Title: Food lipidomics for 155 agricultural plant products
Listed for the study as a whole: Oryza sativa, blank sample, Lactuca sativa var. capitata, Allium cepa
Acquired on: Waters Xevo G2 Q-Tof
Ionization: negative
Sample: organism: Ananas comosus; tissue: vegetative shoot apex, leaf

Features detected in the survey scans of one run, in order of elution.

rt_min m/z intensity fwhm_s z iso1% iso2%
9.67 142.883 4.6e2 5 - - -
9.67 107.024 3.6e2 1 - - -
9.67 187.941 2.7e2 2 - - -
9.67 139.008 2.0e2 3 - - -
9.67 146.967 4.0e2 3 - - -
9.68 219.843 6.6e2 2 - - -
9.68 695.467 6.6e2 5 - - -
9.68 697.480 5.5e2 2 - - -
9.68 322.715 5.2e2 4 - - -
9.68 182.840 3.4e2 2 - - -
9.68 324.712 2.9e2 2 - - -
9.68 671.472 7.5e2 2 - - -
9.68 697.491 4.7e2 5 1 69 -
9.68 133.041 2.1e2 3 - - -
9.69 669.458 2.6e2 2 - - -
9.70 127.051 3.0e2 1 - - -
9.70 121.040 2.6e2 2 - - -
9.71 199.810 8.6e2 2 - - -
9.71 286.758 2.2e2 2 - - -
9.71 195.810 5.6e2 3 - - -
9.71 696.467 2.1e2 3 - - -
9.71 157.931 3.1e2 1 - - -
9.72 699.504 4.8e2 5 - - -
9.72 139.005 2.6e2 1 - - -
9.72 485.286 1.9e2 4 - - -
9.72 673.482 4.2e2 2 - - -
9.72 669.440 3.8e2 1 - - -
9.72 115.003 2.3e2 3 - - -
9.73 134.036 2.3e2 3 - - -
9.73 107.028 2.3e2 3 - - -
9.73 138.017 1.9e2 2 - - -
9.74 159.980 4.6e2 2 - - -
9.74 322.718 4.4e2 2 - - -
9.74 148.050 3.1e2 2 - - -
9.74 182.836 2.2e2 2 - - -
9.74 127.052 1.9e2 1 - - -
9.74 219.847 3.7e2 4 - - -
9.75 187.943 2.8e2 2 - - -
9.76 698.487 3.2e2 1 - - -
9.76 130.040 2.6e2 2 - - -
9.76 243.954 2.0e2 2 - - -
9.77 695.465 5.6e2 3 1 54 -
9.78 123.054 2.0e2 1 - - -
9.79 674.479 2.1e2 2 - - -
9.79 195.813 6.1e2 5 - - -
9.79 197.809 4.9e2 1 - - -
9.79 187.942 3.8e2 1 - - -
9.79 148.050 3.7e2 3 - - -
9.79 146.967 2.9e2 8 - - -
9.79 124.053 3.2e2 2 - - -
9.79 318.716 3.1e2 4 - - -
9.79 142.880 2.6e2 3 - - -
9.79 699.486 2.3e2 2 - - -
9.79 428.631 1.9e2 3 - - -
9.80 320.717 7.4e2 3 - - -
9.81 195.810 3.9e2 3 - - -
9.81 199.807 3.5e2 3 - - -
9.81 107.025 2.2e2 1 - - -
9.81 133.014 4.2e2 4 - - -
9.82 197.808 8.3e2 1 - - -
9.82 673.477 6.2e2 3 - - -
9.82 123.057 3.6e2 3 - - -
9.82 221.844 2.1e2 3 - - -
9.82 695.456 6.0e2 6 - - -
9.83 672.459 6.6e2 1 - - -
9.83 322.714 5.6e2 3 - - -
9.83 699.487 3.3e2 2 - - -
9.83 697.480 6.1e2 4 - - -
9.83 322.718 3.3e2 2 - - -
9.83 187.942 2.2e2 2 - - -
9.84 144.881 8.4e2 3 - - -
9.84 119.949 4.0e2 2 - - -
9.84 160.894 2.0e2 3 - - -
9.84 672.472 5.3e2 1 - - -
9.85 344.185 2.7e2 4 - - -
9.85 320.728 2.3e2 2 - - -
9.85 195.815 8.3e2 2 - - -
9.85 231.936 2.2e2 2 - - -
9.86 115.007 2.2e2 3 - - -
9.87 137.036 3.1e2 3 - - -
9.87 699.507 2.8e2 2 - - -
9.87 322.715 3.6e2 2 - - -
9.87 221.838 3.5e2 1 - - -
9.87 222.797 2.4e2 2 - - -
9.87 695.473 7.3e2 2 - - -
9.88 142.882 4.0e2 4 - - -
9.88 187.944 3.1e2 3 - - -
9.88 182.862 2.3e2 2 - - -
9.88 134.036 3.9e2 1 - - -
9.88 199.807 3.0e2 3 - - -
9.89 195.810 5.6e2 2 - - -
9.89 144.923 3.1e2 1 - - -
9.89 101.933 3.4e2 3 - - -
9.89 107.025 3.1e2 2 - - -
9.89 698.483 2.9e2 1 - - -
9.90 221.839 4.0e2 2 - - -
9.90 320.717 3.7e2 6 - - -
9.90 182.839 2.2e2 6 - - -
9.90 197.810 8.7e2 4 - - -
9.90 144.880 5.8e2 3 - - -
